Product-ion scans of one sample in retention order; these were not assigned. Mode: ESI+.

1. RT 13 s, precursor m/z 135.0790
VERY STRONG, 70-100%: 93.0448 / 94.0526
STRONG, 30-70%: 135.0792
MEDIUM, 10-30%: 84.0319
WEAK, 0-10%: 56.0374 / 83.0242 / 95.0605

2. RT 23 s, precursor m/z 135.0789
VERY STRONG, 70-100%: 93.0448 / 94.0526
STRONG, 30-70%: 135.0791
MEDIUM, 10-30%: 84.0319
WEAK, 0-10%: 83.0241 / 95.0605

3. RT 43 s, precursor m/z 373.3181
VERY STRONG, 70-100%: 187.1805
MEDIUM, 10-30%: 86.0965 / 170.1540 / 187.1445
WEAK, 0-10%: 57.0704 / 84.0810 / 103.1230 / 128.1069 / 145.1336 / 188.1839

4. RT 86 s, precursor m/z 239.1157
VERY STRONG, 70-100%: 76.0760 / 84.0810 / 123.0441 / 239.1176
STRONG, 30-70%: 72.0811 / 86.0966 / 89.0598 / 95.0493 / 136.0759 / 193.0989

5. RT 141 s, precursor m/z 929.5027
VERY STRONG, 70-100%: 215.1181
STRONG, 30-70%: 156.0477 / 257.1395
MEDIUM, 10-30%: 70.0654 / 173.0743 / 187.1230 / 201.0692 / 243.1126 / 260.1390 / 302.1605

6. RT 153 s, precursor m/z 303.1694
VERY STRONG, 70-100%: 180.1019
STRONG, 30-70%: 132.0292
MEDIUM, 10-30%: 124.0757
WEAK, 0-10%: 86.0238 / 142.0863 / 188.0921 / 189.0912 / 256.1900 / 257.1285 / 303.1690

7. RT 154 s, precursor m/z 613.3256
VERY STRONG, 70-100%: 164.0706
STRONG, 30-70%: 182.0812 / 307.1646
MEDIUM, 10-30%: 138.0913 / 152.0706 / 289.1542
WEAK, 0-10%: 126.0913 / 136.0756 / 165.0740 / 170.0812

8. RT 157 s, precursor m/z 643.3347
VERY STRONG, 70-100%: 319.1650
STRONG, 30-70%: 164.0707 / 182.0812 / 301.1540
MEDIUM, 10-30%: 180.1019 / 257.1646 / 303.1697
WEAK, 0-10%: 124.0757 / 283.1437 / 320.1683

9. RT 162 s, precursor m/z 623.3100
VERY STRONG, 70-100%: 343.1655
MEDIUM, 10-30%: 152.0707 / 623.3088
WEAK, 0-10%: 86.0966 / 148.0757 / 164.0707 / 180.1020 / 344.1696 / 438.2021 / 466.2354

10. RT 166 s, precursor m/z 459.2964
VERY STRONG, 70-100%: 166.0863 / 459.2966
STRONG, 30-70%: 180.1019 / 335.2199
MEDIUM, 10-30%: 84.0809 / 195.1129 / 221.1286 / 274.0930
WEAK, 0-10%: 140.1069 / 290.2219

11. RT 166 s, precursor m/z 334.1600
VERY STRONG, 70-100%: 281.1168
STRONG, 30-70%: 133.0648
MEDIUM, 10-30%: 107.0491 / 145.0647 / 187.0753 / 205.0859 / 208.0968 / 263.1063
WEAK, 0-10%: 162.0913 / 282.1200

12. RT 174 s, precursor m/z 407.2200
VERY STRONG, 70-100%: 192.1020 / 282.1333
STRONG, 30-70%: 166.0865 / 286.0263
MEDIUM, 10-30%: 168.1021 / 180.1021 / 234.1127 / 264.1232 / 293.1857 / 304.0367

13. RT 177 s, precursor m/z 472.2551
VERY STRONG, 70-100%: 182.0926 / 347.1719
STRONG, 30-70%: 168.0770 / 472.2555
MEDIUM, 10-30%: 170.0926 / 180.1020
WEAK, 0-10%: 136.0870 / 166.0864 / 207.0919 / 223.0869

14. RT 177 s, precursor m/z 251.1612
VERY STRONG, 70-100%: 251.1614
MEDIUM, 10-30%: 81.0701 / 105.0700
WEAK, 0-10%: 95.0493 / 95.0856 / 107.0856 / 126.0915 / 145.1012 / 233.1167 / 233.1524

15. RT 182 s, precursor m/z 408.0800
VERY STRONG, 70-100%: 286.0262 / 355.1180
STRONG, 30-70%: 304.0366 / 313.1064
MEDIUM, 10-30%: 258.0313 / 281.0804 / 282.1333 / 362.0426 / 373.1284 / 408.0853

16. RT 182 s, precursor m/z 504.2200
VERY STRONG, 70-100%: 202.0646
STRONG, 30-70%: 180.1020
MEDIUM, 10-30%: 303.1700
WEAK, 0-10%: 86.0966 / 124.0757 / 156.0591 / 166.0864 / 181.1060 / 203.0680 / 379.1488

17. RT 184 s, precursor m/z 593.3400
VERY STRONG, 70-100%: 303.1700 / 343.1898
MEDIUM, 10-30%: 180.1020 / 301.1543 / 342.1819 / 344.1921
WEAK, 0-10%: 304.1733 / 344.1505 / 345.1536 / 468.2644

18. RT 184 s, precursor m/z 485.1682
VERY STRONG, 70-100%: 253.0972
STRONG, 30-70%: 110.0714 / 156.0770
MEDIUM, 10-30%: 193.0763 / 210.0792 / 221.0711 / 224.0838 / 238.0741 / 281.1029 / 421.1427

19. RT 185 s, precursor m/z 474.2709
VERY STRONG, 70-100%: 182.0926
MEDIUM, 10-30%: 136.0870 / 180.1021 / 474.2703
WEAK, 0-10%: 166.0862 / 168.1022 / 170.0926 / 183.0959 / 192.1019 / 194.1180

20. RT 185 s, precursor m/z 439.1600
VERY STRONG, 70-100%: 207.0918
MEDIUM, 10-30%: 192.0812 / 235.0980
WEAK, 0-10%: 151.0867 / 169.0529 / 180.0809 / 206.0837 / 375.1374 / 377.1277 / 385.1775

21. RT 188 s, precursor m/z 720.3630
VERY STRONG, 70-100%: 472.2079
MEDIUM, 10-30%: 180.1020 / 343.1655 / 473.2117 / 720.3625
WEAK, 0-10%: 86.0967 / 164.0708 / 181.0495 / 283.1433 / 303.1693

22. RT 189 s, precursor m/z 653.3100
VERY STRONG, 70-100%: 180.1020
STRONG, 30-70%: 303.1699 / 343.1656
WEAK, 0-10%: 124.0758 / 166.0863 / 181.1058 / 182.0813 / 344.1698 / 347.1612 / 402.2017

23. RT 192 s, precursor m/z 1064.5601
VERY STRONG, 70-100%: 344.1727
STRONG, 30-70%: 343.1654 / 593.3333
MEDIUM, 10-30%: 468.2489
WEAK, 0-10%: 285.1592 / 345.1758 / 469.2560 / 591.3177 / 592.3210 / 594.3369

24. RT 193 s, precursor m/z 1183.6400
VERY STRONG, 70-100%: 343.1654
STRONG, 30-70%: 344.1718
MEDIUM, 10-30%: 591.3178 / 593.3331
WEAK, 0-10%: 345.1751 / 466.2334 / 467.2406 / 468.2486 / 592.3211

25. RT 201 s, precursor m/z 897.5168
VERY STRONG, 70-100%: 344.1733
STRONG, 30-70%: 343.1656 / 593.3339
MEDIUM, 10-30%: 468.2489
WEAK, 0-10%: 180.1020 / 271.1447 / 285.1588 / 345.1767 / 469.2570 / 594.3376

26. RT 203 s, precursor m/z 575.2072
VERY STRONG, 70-100%: 326.1021 / 450.1175 / 451.1258
STRONG, 30-70%: 180.1019
MEDIUM, 10-30%: 166.0864 / 280.0964 / 308.0913 / 432.1076 / 433.1148 / 452.1324

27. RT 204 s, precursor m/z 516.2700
VERY STRONG, 70-100%: 347.1970
STRONG, 30-70%: 223.1205
MEDIUM, 10-30%: 180.1020 / 194.0813 / 224.1275 / 345.1450
WEAK, 0-10%: 142.0265 / 166.0865 / 213.1237 / 348.2003

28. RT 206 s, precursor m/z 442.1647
VERY STRONG, 70-100%: 223.0867
STRONG, 30-70%: 224.0900
MEDIUM, 10-30%: 173.0655 / 251.0926
WEAK, 0-10%: 196.0759 / 208.0774 / 222.0787 / 225.0929 / 252.0957 / 395.1453

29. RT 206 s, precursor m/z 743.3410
VERY STRONG, 70-100%: 223.0869
MEDIUM, 10-30%: 171.0684 / 180.1020 / 208.0763 / 251.0927 / 421.1540 / 439.1648
WEAK, 0-10%: 196.0759 / 224.0901 / 393.1478

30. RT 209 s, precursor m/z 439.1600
VERY STRONG, 70-100%: 207.0917
MEDIUM, 10-30%: 169.0527 / 180.0808 / 192.0811 / 223.0867 / 235.0978 / 339.1606 / 375.1372
WEAK, 0-10%: 206.0834 / 403.1433

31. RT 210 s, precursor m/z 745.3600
VERY STRONG, 70-100%: 207.0918
MEDIUM, 10-30%: 169.0528 / 192.0810 / 235.0979 / 339.1607 / 375.1374 / 403.1435 / 421.1540
WEAK, 0-10%: 180.0809 / 258.1024

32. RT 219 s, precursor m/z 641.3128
VERY STRONG, 70-100%: 180.1021
STRONG, 30-70%: 301.1542
MEDIUM, 10-30%: 124.0758 / 150.0916 / 166.0865 / 181.1056 / 206.0814 / 303.1698 / 344.1726
WEAK, 0-10%: 302.1578

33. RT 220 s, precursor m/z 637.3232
VERY STRONG, 70-100%: 180.1019
MEDIUM, 10-30%: 303.1697 / 347.1604
WEAK, 0-10%: 124.0757 / 164.0707 / 168.0656 / 181.1054 / 343.1654 / 344.1729

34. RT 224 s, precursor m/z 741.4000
VERY STRONG, 70-100%: 184.0735 / 327.1577
STRONG, 30-70%: 451.2344
MEDIUM, 10-30%: 180.1021 / 208.0970 / 284.1392 / 326.1524 / 328.1646
WEAK, 0-10%: 207.0921 / 493.2437

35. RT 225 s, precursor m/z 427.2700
VERY STRONG, 70-100%: 211.0941 / 255.2107 / 301.1544 / 427.2750
STRONG, 30-70%: 59.0496 / 81.0701 / 95.0857 / 107.0856 / 125.0961 / 355.2639

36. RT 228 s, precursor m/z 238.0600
VERY STRONG, 70-100%: 206.0369
STRONG, 30-70%: 170.0601 / 238.0631
MEDIUM, 10-30%: 142.0652 / 165.0103 / 178.0418
WEAK, 0-10%: 137.0153 / 143.0731 / 163.0310 / 202.0863

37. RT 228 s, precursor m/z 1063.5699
VERY STRONG, 70-100%: 466.2335 / 591.3176
STRONG, 30-70%: 180.1020 / 299.1386
MEDIUM, 10-30%: 343.1655 / 464.2180 / 465.2229 / 467.2373 / 589.3019 / 590.3055

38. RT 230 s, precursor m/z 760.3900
VERY STRONG, 70-100%: 180.1021 / 343.1655
STRONG, 30-70%: 163.0867 / 207.0919 / 303.1696 / 344.1694
MEDIUM, 10-30%: 165.1025 / 166.0865 / 208.0960 / 328.1640

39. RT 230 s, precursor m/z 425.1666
VERY STRONG, 70-100%: 207.0917
MEDIUM, 10-30%: 173.0655 / 180.0808 / 192.0813 / 208.0950 / 235.0979 / 379.1505
WEAK, 0-10%: 206.0835 / 258.1023 / 341.1763

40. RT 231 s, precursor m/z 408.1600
VERY STRONG, 70-100%: 207.0916
MEDIUM, 10-30%: 180.0807 / 192.0815 / 208.0949 / 258.1023
WEAK, 0-10%: 206.0837 / 235.0977 / 259.0860 / 341.1763 / 379.1502

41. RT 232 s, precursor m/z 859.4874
VERY STRONG, 70-100%: 207.0918
MEDIUM, 10-30%: 171.0685 / 192.0809 / 235.0979 / 377.1530 / 405.1591 / 423.1697
WEAK, 0-10%: 180.0808 / 208.0952 / 341.1765

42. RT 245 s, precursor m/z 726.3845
VERY STRONG, 70-100%: 309.1229
STRONG, 30-70%: 344.1731
MEDIUM, 10-30%: 251.1180 / 310.1262 / 311.1385 / 343.1656 / 436.2234 / 593.3338
WEAK, 0-10%: 166.0864 / 468.2494

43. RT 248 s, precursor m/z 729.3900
VERY STRONG, 70-100%: 314.1382
STRONG, 30-70%: 180.1019 / 208.0969
MEDIUM, 10-30%: 439.2315
WEAK, 0-10%: 107.0490 / 162.0913 / 166.0863 / 302.1494 / 315.1530 / 333.1807

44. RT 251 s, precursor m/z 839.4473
VERY STRONG, 70-100%: 295.1434
STRONG, 30-70%: 166.0863
MEDIUM, 10-30%: 130.0651 / 180.1018 / 291.1699 / 303.1695
WEAK, 0-10%: 296.1465

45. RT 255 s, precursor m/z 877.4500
VERY STRONG, 70-100%: 207.0917 / 235.0978
MEDIUM, 10-30%: 180.0809 / 190.0650 / 208.0950 / 236.1011
WEAK, 0-10%: 191.0690 / 205.0555 / 206.0838 / 439.1470

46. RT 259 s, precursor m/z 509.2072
VERY STRONG, 70-100%: 207.0917
MEDIUM, 10-30%: 169.0527 / 192.0809 / 235.0978
WEAK, 0-10%: 180.0807 / 206.0832 / 208.0950 / 375.1371 / 385.1775 / 403.1434

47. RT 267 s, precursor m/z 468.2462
VERY STRONG, 70-100%: 343.1654 / 344.1730
STRONG, 30-70%: 164.0707 / 468.2492
MEDIUM, 10-30%: 180.1019 / 285.1592
WEAK, 0-10%: 136.0757 / 162.0913 / 271.1433 / 345.1765

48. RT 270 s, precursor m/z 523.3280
VERY STRONG, 70-100%: 180.1019
STRONG, 30-70%: 108.0807 / 231.1492
WEAK, 0-10%: 81.0701 / 95.0855 / 99.0804 / 124.0757 / 126.0913 / 181.1053 / 305.1854

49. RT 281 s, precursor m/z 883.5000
VERY STRONG, 70-100%: 180.1020 / 303.1698
MEDIUM, 10-30%: 166.0863 / 289.1543 / 301.1541 / 343.1655 / 344.1729
WEAK, 0-10%: 124.0757 / 304.1732 / 468.2493

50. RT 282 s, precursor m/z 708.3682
VERY STRONG, 70-100%: 294.1360
STRONG, 30-70%: 418.2129
MEDIUM, 10-30%: 180.1020 / 249.1387 / 293.1856
WEAK, 0-10%: 263.2369 / 275.1392 / 295.1408 / 303.1698 / 419.2157

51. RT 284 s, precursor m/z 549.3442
VERY STRONG, 70-100%: 180.1020
STRONG, 30-70%: 136.1122 / 303.1698
MEDIUM, 10-30%: 124.0757 / 259.1804
WEAK, 0-10%: 181.1054 / 424.2596

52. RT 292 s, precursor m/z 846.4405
VERY STRONG, 70-100%: 119.0857
MEDIUM, 10-30%: 135.0806 / 415.2118
WEAK, 0-10%: 69.0339 / 107.0857 / 136.1120 / 180.1021 / 259.1808 / 281.1382 / 303.1700

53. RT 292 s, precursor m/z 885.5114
VERY STRONG, 70-100%: 180.1020 / 343.1656
STRONG, 30-70%: 301.1543 / 344.1695
MEDIUM, 10-30%: 289.1545 / 303.1698
WEAK, 0-10%: 166.0864 / 305.1854 / 345.1736 / 468.2488

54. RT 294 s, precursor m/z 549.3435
VERY STRONG, 70-100%: 180.1020
STRONG, 30-70%: 136.1122 / 259.1804 / 303.1699
MEDIUM, 10-30%: 124.0758
WEAK, 0-10%: 164.0707 / 181.1053 / 299.1750 / 300.1823 / 424.2596

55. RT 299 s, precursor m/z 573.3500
VERY STRONG, 70-100%: 202.0840
STRONG, 30-70%: 315.1674 / 327.1679
MEDIUM, 10-30%: 146.0578 / 148.0734
WEAK, 0-10%: 162.1127 / 184.0735 / 281.1624 / 313.2733 / 316.1714

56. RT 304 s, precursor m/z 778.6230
VERY STRONG, 70-100%: 282.2790
MEDIUM, 10-30%: 283.2823 / 300.2892
WEAK, 0-10%: 60.0449 / 81.0701 / 95.0857 / 252.2686 / 264.2686 / 284.2940 / 302.3049

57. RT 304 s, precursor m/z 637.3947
VERY STRONG, 70-100%: 180.1020 / 222.1491
STRONG, 30-70%: 345.2176
MEDIUM, 10-30%: 303.1698
WEAK, 0-10%: 124.0758 / 134.0601 / 152.0706 / 181.1054 / 223.1524 / 346.2208

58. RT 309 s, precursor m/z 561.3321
VERY STRONG, 70-100%: 357.1449
STRONG, 30-70%: 561.3328
MEDIUM, 10-30%: 314.1017
WEAK, 0-10%: 269.1130 / 298.1070 / 358.1495

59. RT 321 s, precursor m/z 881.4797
VERY STRONG, 70-100%: 343.1656
MEDIUM, 10-30%: 303.1698 / 344.1703 / 591.3181
WEAK, 0-10%: 180.1020 / 301.1541 / 428.2546 / 466.2338 / 468.2493 / 592.3210

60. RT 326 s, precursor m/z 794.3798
VERY STRONG, 70-100%: 71.0495 / 109.0285 / 167.0704
STRONG, 30-70%: 97.0285 / 127.0390 / 139.0754 / 197.0809
MEDIUM, 10-30%: 139.0390 / 169.0496 / 267.1225

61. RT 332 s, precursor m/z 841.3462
VERY STRONG, 70-100%: 109.0285 / 197.0808 / 219.0630
STRONG, 30-70%: 127.0390 / 169.0496
MEDIUM, 10-30%: 71.0495 / 81.0337 / 279.0834 / 427.1573 / 841.3473

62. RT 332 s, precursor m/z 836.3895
VERY STRONG, 70-100%: 197.0807
STRONG, 30-70%: 109.0284 / 169.0496
MEDIUM, 10-30%: 71.0494 / 127.0389 / 239.0914 / 267.1223
WEAK, 0-10%: 81.0337 / 198.0840 / 211.0601

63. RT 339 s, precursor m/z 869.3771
VERY STRONG, 70-100%: 109.0285 / 197.0809
STRONG, 30-70%: 169.0496 / 219.0631
MEDIUM, 10-30%: 71.0495 / 127.0391
WEAK, 0-10%: 81.0337 / 191.0318 / 307.1148 / 869.3771

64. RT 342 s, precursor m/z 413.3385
VERY STRONG, 70-100%: 413.3329
STRONG, 30-70%: 81.0701 / 95.0856 / 109.1013 / 135.1168
MEDIUM, 10-30%: 107.0856 / 121.1012 / 149.1326 / 161.1326 / 215.1797

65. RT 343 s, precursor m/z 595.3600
VERY STRONG, 70-100%: 180.1019
STRONG, 30-70%: 390.1337
MEDIUM, 10-30%: 303.1697 / 391.1369
WEAK, 0-10%: 121.0648 / 181.1054 / 301.1541 / 302.1574 / 345.1804 / 534.2576

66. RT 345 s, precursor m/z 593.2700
VERY STRONG, 70-100%: 593.2758
STRONG, 30-70%: 180.1021 / 301.1543
MEDIUM, 10-30%: 303.1699 / 390.1340 / 533.2549
WEAK, 0-10%: 302.1574 / 344.1728 / 460.2254 / 461.2329

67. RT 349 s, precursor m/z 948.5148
VERY STRONG, 70-100%: 197.0810
STRONG, 30-70%: 267.1226
MEDIUM, 10-30%: 71.0495 / 109.0285 / 127.0391 / 198.0843 / 492.4052
WEAK, 0-10%: 268.1261 / 447.3478 / 493.4085

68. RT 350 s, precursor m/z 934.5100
VERY STRONG, 70-100%: 197.0809
STRONG, 30-70%: 267.1225
MEDIUM, 10-30%: 71.0495 / 109.0285 / 127.0391
WEAK, 0-10%: 59.0497 / 447.3467

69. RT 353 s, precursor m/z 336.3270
VERY STRONG, 70-100%: 57.0704 / 95.0856
STRONG, 30-70%: 67.0546 / 69.0703 / 71.0859 / 74.0968 / 81.0700 / 83.0857 / 97.1013 / 109.1013

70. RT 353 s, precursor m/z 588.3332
VERY STRONG, 70-100%: 384.1444
MEDIUM, 10-30%: 86.0966 / 588.3322
WEAK, 0-10%: 255.0652 / 293.2262 / 299.1387 / 301.1542 / 338.1385 / 385.1477

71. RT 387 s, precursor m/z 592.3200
VERY STRONG, 70-100%: 301.1539
STRONG, 30-70%: 180.1019 / 467.2383
MEDIUM, 10-30%: 167.0942 / 299.1383 / 302.1576 / 303.1697 / 343.1652 / 466.2333
WEAK, 0-10%: 468.2412

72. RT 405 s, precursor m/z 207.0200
VERY STRONG, 70-100%: 115.9641
STRONG, 30-70%: 133.9745
MEDIUM, 10-30%: 73.0651 / 184.0015
WEAK, 0-10%: 116.9720 / 124.0869 / 137.0821 / 148.0873 / 156.9908 / 165.1140

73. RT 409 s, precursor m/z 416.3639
VERY STRONG, 70-100%: 151.0753
STRONG, 30-70%: 416.3648
MEDIUM, 10-30%: 150.0676 / 177.0910 / 191.1066
WEAK, 0-10%: 57.0704 / 152.0815 / 164.0832 / 192.1102 / 205.1224

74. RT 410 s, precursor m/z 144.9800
VERY STRONG, 70-100%: 121.9661
MEDIUM, 10-30%: 62.9294 / 103.9555
WEAK, 0-10%: 144.9821

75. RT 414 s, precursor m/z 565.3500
VERY STRONG, 70-100%: 282.2787 / 310.3099
STRONG, 30-70%: 175.9854 / 281.2955
MEDIUM, 10-30%: 95.0855 / 157.9750 / 299.3059 / 309.3257 / 327.3365
WEAK, 0-10%: 116.9720

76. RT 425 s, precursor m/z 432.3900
VERY STRONG, 70-100%: 165.0908
STRONG, 30-70%: 164.0832 / 166.0945
MEDIUM, 10-30%: 167.0965 / 206.1257 / 432.3868
WEAK, 0-10%: 57.0704 / 119.0854 / 136.0884 / 205.1224

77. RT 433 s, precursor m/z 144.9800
VERY STRONG, 70-100%: 121.9661
MEDIUM, 10-30%: 62.9295 / 103.9555
WEAK, 0-10%: 144.9821

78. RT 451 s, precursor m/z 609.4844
VERY STRONG, 70-100%: 609.4857
STRONG, 30-70%: 330.2526
MEDIUM, 10-30%: 302.2208
WEAK, 0-10%: 81.0699 / 87.0441 / 91.0577 / 273.1823 / 285.0108 / 331.2564 / 355.0689

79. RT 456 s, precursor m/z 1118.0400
VERY STRONG, 70-100%: 592.5278
MEDIUM, 10-30%: 548.5016 / 593.5319
WEAK, 0-10%: 549.5039

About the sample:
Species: Homo sapiens
Mass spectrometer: Q Exactive
Study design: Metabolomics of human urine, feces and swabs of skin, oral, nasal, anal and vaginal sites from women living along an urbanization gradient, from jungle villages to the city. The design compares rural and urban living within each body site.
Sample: method: C18 positive ESI, Q Exactive; clinical group: healthy; extract: ethanol-water (9:1); material: feces
Data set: Amerindians UrbanizationGradient
Tags: feces, urine, skin, urban
